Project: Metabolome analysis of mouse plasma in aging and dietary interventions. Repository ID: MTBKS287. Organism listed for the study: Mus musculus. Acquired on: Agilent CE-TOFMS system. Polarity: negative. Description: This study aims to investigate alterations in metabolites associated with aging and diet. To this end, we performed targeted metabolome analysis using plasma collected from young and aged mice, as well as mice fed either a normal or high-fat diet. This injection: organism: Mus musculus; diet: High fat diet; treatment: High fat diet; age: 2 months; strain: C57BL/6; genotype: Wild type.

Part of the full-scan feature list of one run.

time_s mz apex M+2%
259 60.315 5.1e3 -
259 118.312 1.9e3 -
260 118.477 2.0e3 -
261 61.454 1.9e3 -
261 61.090 3.0e3 -
261 118.508 1.9e3 -
262 59.715 1.2e4 -
262 60.117 8.6e3 -
262 60.954 2.4e3 -
263 59.819 9.7e3 -
263 58.758 4.2e3 -
263 60.519 4.0e3 -
263 118.927 1.9e3 -
263 118.122 1.9e3 -
263 119.975 6.5e3 -
263 121.265 2.1e3 -
263 194.988 2.0e3 -
264 58.905 4.2e3 -
264 58.972 4.2e3 -
264 60.926 2.7e3 -
265 60.211 6.7e3 -
265 120.805 2.9e3 -
265 92.341 2.8e3 -
265 92.375 2.6e3 -
265 61.399 1.8e3 -
266 92.133 9.7e3 -
266 92.162 5.4e3 -
266 92.190 4.5e3 -
266 60.835 2.8e3 -
266 89.028 1.5e3 -
267 61.636 1.5e3 -
267 92.403 2.4e3 -
267 96.973 1.5e3 -
267 89.023 1.5e3 -
268 118.110 2.0e3 -
268 61.664 1.6e3 -
269 682.023 1.8e3 -
270 120.357 4.7e3 -
270 120.523 4.2e3 -
270 58.914 3.9e3 -
270 92.291 3.3e3 -
271 60.958 2.3e3 -
271 121.560 1.9e3 -
271 59.742 1.1e4 -
271 60.356 4.7e3 -
271 118.242 2.0e3 -
271 118.927 1.7e3 -
272 60.129 8.9e3 -
272 58.660 3.8e3 -
272 61.090 3.0e3 -
272 61.153 2.6e3 -
272 61.728 1.5e3 -
273 60.319 5.2e3 -
273 121.791 1.4e3 -
273 60.166 6.8e3 -
275 120.517 3.9e3 -
275 144.996 1.9e3 -
275 194.988 1.8e3 -
275 62.063 1.5e3 -
276 120.657 3.2e3 -
276 121.201 2.5e3 -
276 121.868 1.4e3 -
277 121.624 1.7e3 -
277 61.655 1.6e3 -
277 118.312 2.0e3 -
278 120.173 7.4e3 -
278 58.696 4.1e3 -
278 60.659 3.4e3 -
278 61.199 2.3e3 -
279 60.722 3.1e3 -
279 118.691 1.8e3 -
279 61.582 1.6e3 -
280 106.025 2.3e3 -
281 58.820 4.1e3 -
281 60.514 4.0e3 -
282 119.981 6.4e3 -
282 120.280 5.6e3 -
282 61.399 1.9e3 -
283 61.090 3.0e3 -
283 61.696 1.6e3 -
283 194.984 2.1e3 -
284 61.860 1.4e3 -
285 60.184 6.5e3 -
285 123.989 2.2e3 -
285 58.909 3.9e3 -
285 61.267 2.1e3 -
285 121.272 2.1e3 -
285 118.476 1.9e3 -
285 121.381 1.9e3 -
285 94.998 1.4e3 -
287 91.034 1.8e3 -
287 92.565 1.6e3 -
287 121.766 1.5e3 -
287 92.133 1.0e4 -
287 60.872 2.6e3 -
287 77.022 2.3e3 -
287 118.400 1.9e3 -
287 121.547 1.7e3 -
287 61.573 1.6e3 -
289 73.030 1.5e3 -
